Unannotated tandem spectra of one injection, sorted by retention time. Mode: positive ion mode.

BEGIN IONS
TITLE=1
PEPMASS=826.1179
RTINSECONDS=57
138.0557 4
179.0341 4
188.0698 38
189.0694 5
204.0843 3
205.0972 15
206.1036 3
366.1361 5
622.0308 100
623.0324 21
624.0330 3
670.3708 4
END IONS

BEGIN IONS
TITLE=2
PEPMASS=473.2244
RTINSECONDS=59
70.0659 2
72.0806 3
116.0701 15
117.0723 2
128.0714 2
133.0770 2
166.0484 2
179.0812 4
195.0771 56
196.0807 6
201.1215 4
213.0833 4
223.0709 100
224.0737 8
229.1203 2
276.1349 3
294.1440 8
322.1400 10
END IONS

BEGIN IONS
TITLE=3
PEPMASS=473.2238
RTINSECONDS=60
116.0690 13
120.0454 4
122.0297 2
133.0731 3
151.0860 2
161.0716 4
166.0511 3
173.0518 3
177.0611 2
195.0756 61
196.0815 8
213.0847 5
215.1426 3
223.0715 100
224.0740 14
232.1437 6
241.0883 2
294.1464 13
296.1532 2
322.1420 9
323.1433 5
END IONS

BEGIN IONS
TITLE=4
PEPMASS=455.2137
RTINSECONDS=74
116.0697 11
161.0700 2
166.0507 3
195.0759 77
196.0784 10
213.0847 3
223.0712 100
224.0741 13
225.0757 2
232.1449 4
245.1472 3
260.1413 2
276.1352 3
294.1449 9
295.1441 2
322.1397 7
END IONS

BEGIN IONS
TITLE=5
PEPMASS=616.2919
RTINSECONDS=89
171.0762 30
171.1141 11
248.9753 9
284.1628 9
289.9560 17
329.9655 9
331.9557 19
351.9612 10
352.9419 10
353.9606 10
373.9649 15
391.9748 10
393.9753 39
413.9772 21
455.9869 20
457.2142 9
475.9938 32
477.9903 50
527.2372 10
540.0078 100
558.0188 56
616.2986 14
END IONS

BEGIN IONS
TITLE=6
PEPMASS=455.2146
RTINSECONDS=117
116.0700 13
117.0758 3
121.0769 3
122.0594 6
166.0513 4
195.0769 62
196.0783 7
223.0713 100
224.0751 10
225.0754 2
232.1421 3
294.1438 7
322.1382 12
END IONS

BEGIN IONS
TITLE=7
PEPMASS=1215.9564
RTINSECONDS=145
128.0687 6
133.0465 6
138.0545 21
144.0693 5
168.0629 17
170.0808 50
186.0785 7
188.0914 100
204.0870 50
206.1020 5
218.0655 42
236.0778 11
366.1438 5
405.1535 22
421.1463 35
422.1539 9
423.1571 20
528.1798 6
608.2297 64
609.2153 14
610.2245 6
626.2122 6
796.3124 5
811.3078 5
1028.3789 6
END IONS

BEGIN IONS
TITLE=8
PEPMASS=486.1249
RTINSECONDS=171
86.0970 10
87.0265 4
107.0478 8
110.0701 8
114.0373 30
116.0700 5
120.0822 5
143.1173 7
159.0775 4
160.0424 100
162.0524 10
171.1135 4
177.1279 5
189.0678 6
189.0888 5
201.1241 10
211.0552 5
213.0994 4
215.0451 6
217.0604 12
217.1234 4
228.1352 4
229.0634 4
229.1201 7
229.1529 4
243.0423 5
255.0447 16
257.1594 3
275.0579 4
304.0694 4
323.1034 4
331.0787 9
332.0616 9
342.2007 4
349.0857 44
350.0886 17
END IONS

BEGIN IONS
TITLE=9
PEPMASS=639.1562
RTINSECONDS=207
70.0657 3
116.0691 3
119.0508 3
136.0757 4
147.0435 7
147.0751 3
155.0790 4
157.0395 2
173.0924 3
175.0382 38
176.0426 4
177.0545 4
181.0484 9
189.0861 5
199.1803 3
204.0946 3
207.0650 100
208.0690 12
209.0694 3
215.1393 7
229.1544 4
230.1142 3
243.1358 3
285.0797 2
311.0871 3
312.1910 9
313.1927 2
472.1731 3
END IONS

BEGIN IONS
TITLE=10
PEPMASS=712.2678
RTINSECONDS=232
409.2331 2
532.2021 1
534.2491 6
535.2590 2
550.2157 47
551.2178 15
552.2183 5
553.2153 1
568.2270 6
696.3015 1
712.2680 100
END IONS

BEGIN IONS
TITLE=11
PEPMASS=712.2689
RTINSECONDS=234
143.0855 2
160.0455 1
173.1280 3
187.1511 1
189.0878 2
201.1224 6
219.0752 1
244.1272 1
255.0645 2
281.1002 1
351.2068 1
409.2343 5
410.2466 2
429.2357 2
498.2306 2
516.2445 1
534.2556 6
535.2491 1
536.2337 3
537.2400 2
550.2158 45
551.2171 16
552.2213 9
554.2063 1
554.2509 2
568.2211 8
569.2312 2
570.2241 2
697.3076 1
712.2690 100
END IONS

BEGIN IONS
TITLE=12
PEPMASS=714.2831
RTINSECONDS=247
411.2509 1
412.2549 1
534.2185 1
536.2656 4
537.2697 1
552.2316 7
553.2370 2
554.2330 1
573.3030 1
698.3185 6
699.3222 2
700.3164 1
714.2830 100
END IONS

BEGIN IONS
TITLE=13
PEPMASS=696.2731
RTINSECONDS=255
148.0031 1
500.2433 1
516.2072 1
517.2062 1
518.2545 3
519.2551 1
534.2210 23
535.2242 6
536.2226 2
576.2354 1
680.3066 2
696.2723 100
END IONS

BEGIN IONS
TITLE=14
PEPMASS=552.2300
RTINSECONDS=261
411.2437 1
516.2010 1
518.2291 1
534.2188 3
535.2266 1
536.2422 2
537.2429 1
552.2305 100
END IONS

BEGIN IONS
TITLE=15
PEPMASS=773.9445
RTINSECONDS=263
126.0218 3
208.0642 2
227.1431 3
319.2422 6
337.2535 26
338.2567 7
462.2680 100
463.2712 30
464.2693 9
480.2784 27
481.2814 9
482.2812 2
498.2885 13
499.2926 4
516.2998 4
END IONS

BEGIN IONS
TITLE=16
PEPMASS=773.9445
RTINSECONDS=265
126.0217 4
208.0641 3
227.1433 4
319.2424 6
337.2532 26
338.2563 7
462.2679 100
463.2715 31
464.2687 9
480.2782 26
481.2821 9
482.2795 3
498.2888 13
499.2919 4
516.2987 4
END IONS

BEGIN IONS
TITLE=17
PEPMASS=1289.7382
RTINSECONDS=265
337.2531 9
338.2577 3
462.2682 100
463.2722 32
464.2689 8
480.2784 76
481.2816 24
482.2809 7
498.2887 72
499.2925 22
500.2908 7
516.2997 36
517.3026 12
518.3043 4
1013.5836 5
1014.5833 2
1031.5912 58
1032.5928 32
1033.5950 17
1034.5983 5
END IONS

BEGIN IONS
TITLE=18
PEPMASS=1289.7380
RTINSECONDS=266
337.2530 8
462.2679 100
463.2715 28
464.2697 8
480.2785 76
481.2814 21
482.2796 7
498.2890 69
499.2917 20
500.2907 6
516.2987 34
517.3026 10
518.3017 3
1013.5814 5
1014.5847 2
1031.5906 56
1032.5942 32
1033.5940 16
1034.5955 5
END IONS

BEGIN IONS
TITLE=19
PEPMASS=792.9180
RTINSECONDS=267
126.0223 5
208.0630 4
213.1644 2
227.1420 4
319.2401 7
320.2439 2
337.2536 26
338.2555 6
352.1595 2
413.2672 2
462.2681 100
463.2703 30
464.2697 9
480.2767 18
481.2812 6
484.2506 3
498.2857 6
499.2885 2
500.2162 33
501.2194 10
502.2152 3
502.2583 3
518.2261 10
519.2310 4
520.2700 5
536.2355 4
538.2833 14
539.2854 2
554.2472 14
555.2513 4
560.2636 6
END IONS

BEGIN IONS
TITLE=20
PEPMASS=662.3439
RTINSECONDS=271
126.0218 8
208.0643 6
213.1630 2
227.1793 2
241.1951 3
319.2426 4
337.2530 16
338.2567 4
355.2636 3
462.2673 100
463.2707 30
464.2695 9
480.2781 21
481.2812 6
END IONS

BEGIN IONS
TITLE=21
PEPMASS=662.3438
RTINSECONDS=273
126.0220 10
208.0647 8
213.1631 2
227.1791 4
241.1932 3
319.2424 5
337.2535 19
338.2573 4
355.2636 5
462.2671 100
463.2704 32
464.2673 6
465.2744 2
480.2766 20
481.2799 6
482.2811 2
END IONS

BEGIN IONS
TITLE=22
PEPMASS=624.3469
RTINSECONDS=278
393.9723 3
455.9883 2
475.9940 2
477.9899 4
540.0057 11
558.0172 3
622.0285 100
END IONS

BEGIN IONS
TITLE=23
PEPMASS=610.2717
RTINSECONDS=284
395.2913 5
510.2587 3
554.2446 3
592.2617 3
594.2722 3
610.2719 100
END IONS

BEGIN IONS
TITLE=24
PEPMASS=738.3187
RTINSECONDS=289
542.2861 8
543.3168 5
558.2595 7
560.3092 8
576.2593 15
577.2839 4
578.2656 5
736.3122 6
738.3212 100
END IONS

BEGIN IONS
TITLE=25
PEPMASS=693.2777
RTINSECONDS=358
115.0369 7
188.0695 10
241.0949 4
252.0981 7
255.1149 10
269.1267 8
287.1415 5
297.1237 11
301.1485 9
302.1615 4
303.1392 4
305.1102 5
329.1143 48
329.1495 100
330.1102 7
330.1537 26
355.1251 4
453.1609 7
471.1866 6
690.4573 4
END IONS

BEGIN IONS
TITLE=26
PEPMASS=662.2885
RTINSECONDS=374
190.0882 5
205.0975 5
255.1130 9
271.1496 2
281.1296 2
283.1090 3
285.1600 3
287.1380 2
298.1301 3
299.1406 5
300.1444 6
301.1531 5
313.1549 100
314.1589 21
315.1348 9
317.1109 3
329.1492 6
331.1328 3
340.1407 3
341.1475 8
342.1553 3
383.1594 2
423.1554 5
425.1696 2
427.1843 5
455.1820 14
456.1881 4
457.1996 14
458.2055 4
529.2413 6
662.2885 22
END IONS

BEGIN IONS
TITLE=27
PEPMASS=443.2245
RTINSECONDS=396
265.1830 6
402.1995 78
403.1976 19
404.2034 8
420.2088 100
421.2113 26
422.2120 13
438.2045 5
438.2298 7
END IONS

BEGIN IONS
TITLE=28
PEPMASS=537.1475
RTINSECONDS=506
73.0467 14
91.0566 3
149.0419 6
207.0346 12
223.0627 44
224.0646 15
225.0409 34
226.0457 5
227.0401 4
256.2644 7
266.9988 36
267.9999 14
268.9947 7
281.0517 18
282.2793 6
285.0096 61
286.0092 17
287.0034 8
297.0832 7
299.0623 31
300.0626 15
301.0536 11
309.2750 5
310.2891 4
355.0704 100
356.0703 35
357.0668 30
358.0676 4
359.0305 3
371.1018 12
372.1000 6
373.0951 7
374.0774 4
497.2781 5
END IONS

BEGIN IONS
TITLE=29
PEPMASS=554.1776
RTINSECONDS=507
73.0489 9
207.0315 16
209.0129 7
223.0651 100
224.0609 11
225.0435 45
226.0437 11
227.0213 6
267.0010 21
268.0004 6
281.0530 25
285.0125 45
286.0096 8
297.0807 7
299.0627 62
300.0634 15
301.0622 7
311.2983 6
355.0695 83
356.0677 36
357.0665 13
359.0302 9
361.0262 5
371.1025 19
550.6295 22
551.6317 91
552.6360 25
END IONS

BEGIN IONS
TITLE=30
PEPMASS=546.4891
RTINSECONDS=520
528.4747 23
546.4881 100
END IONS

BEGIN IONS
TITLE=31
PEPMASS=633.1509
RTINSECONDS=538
73.0497 3
223.0652 5
225.0600 5
266.9982 4
267.9988 3
283.0522 3
285.0104 5
287.0097 9
301.0645 3
311.2953 3
355.0726 9
356.0677 7
357.0685 15
358.0651 3
359.0643 3
371.0922 4
431.0909 3
633.1497 100
END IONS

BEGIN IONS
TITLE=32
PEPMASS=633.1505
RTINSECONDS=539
73.0478 1
75.0449 1
149.0457 1
207.0330 1
223.0620 6
224.0637 2
225.0557 2
227.0410 1
266.9950 2
268.0028 1
268.9967 2
281.0505 2
282.0527 1
283.0448 3
285.0087 3
286.0130 2
287.0084 3
288.0076 1
297.0789 1
299.0609 5
300.0649 2
301.0593 3
341.0255 1
343.0173 2
355.0699 6
356.0692 5
357.0663 12
358.0687 3
359.0668 1
360.0311 1
361.0273 2
362.0197 1
371.1028 1
373.0986 4
374.1017 2
633.1491 100
END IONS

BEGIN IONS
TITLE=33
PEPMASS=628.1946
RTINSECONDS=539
73.0469 9
91.0567 3
149.0440 10
167.0559 9
207.0317 7
223.0630 52
224.0660 11
225.0432 27
226.0446 3
266.9983 18
268.9957 4
281.0510 22
282.0523 4
283.0432 5
285.0102 39
286.0080 7
287.0079 4
297.0826 9
299.0610 45
300.0624 12
301.0599 6
341.0169 13
342.0185 4
355.0700 100
356.0706 43
357.0663 20
358.0730 3
359.0277 14
360.0277 6
361.0257 5
371.0999 20
372.1009 8
373.0951 5
429.0882 10
430.0857 4
431.0804 3
END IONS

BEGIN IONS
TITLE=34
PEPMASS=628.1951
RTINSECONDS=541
73.0479 5
147.0647 4
149.0427 7
151.0400 4
167.0528 8
207.0299 7
223.0642 53
224.0643 14
225.0420 27
226.0409 8
266.9995 27
268.0017 9
281.0503 25
282.0529 8
285.0103 33
286.0100 10
297.0804 14
299.0632 36
300.0645 16
301.0575 9
341.0102 11
342.0156 5
355.0689 100
356.0716 25
357.0644 18
359.0282 17
360.0267 7
361.0264 8
371.1020 29
372.1101 4
373.0809 6
429.0852 7
430.0842 8
431.0811 4
445.1211 5
625.0282 6
END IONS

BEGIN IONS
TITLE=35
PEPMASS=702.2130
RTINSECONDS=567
147.0657 6
149.0441 10
167.0551 4
207.0291 6
223.0632 43
224.0628 11
225.0432 18
266.9997 13
267.9996 4
268.9999 4
281.0531 16
282.0549 8
285.0103 25
286.0090 4
287.0099 4
297.0851 13
299.0615 44
300.0645 9
301.0636 6
341.0164 23
342.0213 7
355.0696 100
356.0702 30
357.0678 19
358.0630 6
359.0297 37
360.0318 7
361.0250 11
371.1009 35
372.1016 10
429.0884 27
430.0927 10
431.0858 7
445.1209 17
447.1097 4
503.1049 5
END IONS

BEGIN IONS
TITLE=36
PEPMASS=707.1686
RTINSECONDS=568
149.0450 2
223.0657 6
224.0645 2
225.0473 2
226.0570 1
266.9978 1
268.0001 1
268.9948 1
281.0518 2
282.0518 1
283.0483 2
285.0102 2
286.0092 2
287.0057 2
299.0609 3
300.0642 2
301.0580 3
341.0200 2
342.0189 1
343.0141 3
355.0691 7
356.0717 5
357.0673 7
358.0697 3
359.0294 2
360.0351 2
361.0280 3
371.0976 1
373.0974 2
374.0894 1
429.0841 1
430.0844 1
431.0840 3
432.0922 1
447.1180 1
707.1688 100
END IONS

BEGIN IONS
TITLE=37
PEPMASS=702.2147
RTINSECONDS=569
73.0464 8
147.0659 3
149.0447 10
167.0567 5
207.0317 4
223.0634 35
224.0641 6
225.0428 12
266.9983 13
281.0498 16
282.0517 4
283.0442 3
285.0099 20
286.0084 6
287.0020 3
297.0823 10
299.0619 33
300.0613 7
301.0586 6
341.0179 19
342.0205 4
343.0129 4
355.0705 100
356.0697 33
357.0687 16
358.0677 4
359.0293 24
360.0320 10
361.0286 6
371.1006 22
372.0988 7
373.0869 4
429.0862 19
430.0881 11
431.0858 6
445.1186 6
END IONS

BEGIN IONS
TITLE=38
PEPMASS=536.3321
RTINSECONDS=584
147.1161 8
172.8627 5
225.0458 9
253.0423 59
254.0438 8
256.2635 7
281.2923 11
282.2795 92
283.2827 17
299.3052 11
309.1053 61
310.1088 17
318.7864 6
355.0685 6
363.7847 7
365.1669 100
366.1707 19
383.1764 7
421.2281 23
426.8006 6
497.2704 5
499.2715 31
END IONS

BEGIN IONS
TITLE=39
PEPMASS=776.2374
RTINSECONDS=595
73.0472 7
149.0452 7
167.0552 5
207.0317 4
223.0641 29
224.0614 5
225.0439 9
266.9992 12
281.0515 17
282.0515 7
283.0517 5
285.0089 18
286.0112 5
287.0051 5
297.0804 8
299.0626 40
300.0624 9
301.0614 10
341.0170 12
355.0704 100
356.0698 32
357.0681 20
358.0716 6
359.0276 30
360.0282 12
361.0274 6
371.0992 33
372.1022 14
373.0923 8
415.0383 5
416.0350 4
429.0883 23
430.0906 12
431.0877 7
445.1179 8
503.1052 5
END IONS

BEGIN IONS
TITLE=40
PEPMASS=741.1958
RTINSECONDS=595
73.0467 9
147.0649 15
149.0447 43
167.0539 20
207.0323 6
221.0854 20
225.0437 24
226.0415 6
239.0939 26
266.9987 6
281.0506 63
282.0514 16
283.0450 7
285.0076 11
299.0613 100
300.0623 31
301.0605 18
326.9680 8
341.0178 29
342.0216 11
343.0130 7
344.9774 16
345.9783 5
355.0699 26
356.0685 10
357.0681 4
359.0290 57
360.0287 19
361.0255 8
415.0382 34
416.0381 12
417.0317 10
429.0887 16
430.0861 8
431.0876 4
503.1079 9
END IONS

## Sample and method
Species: Acinonyx jubatus
MS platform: maXis
Study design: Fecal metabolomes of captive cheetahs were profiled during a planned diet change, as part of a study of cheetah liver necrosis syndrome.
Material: feces
Method: C18 UHPLC, maXis Q-TOF, positive mode
Extract: 50% methanol
Treatment: beef-only diet
Data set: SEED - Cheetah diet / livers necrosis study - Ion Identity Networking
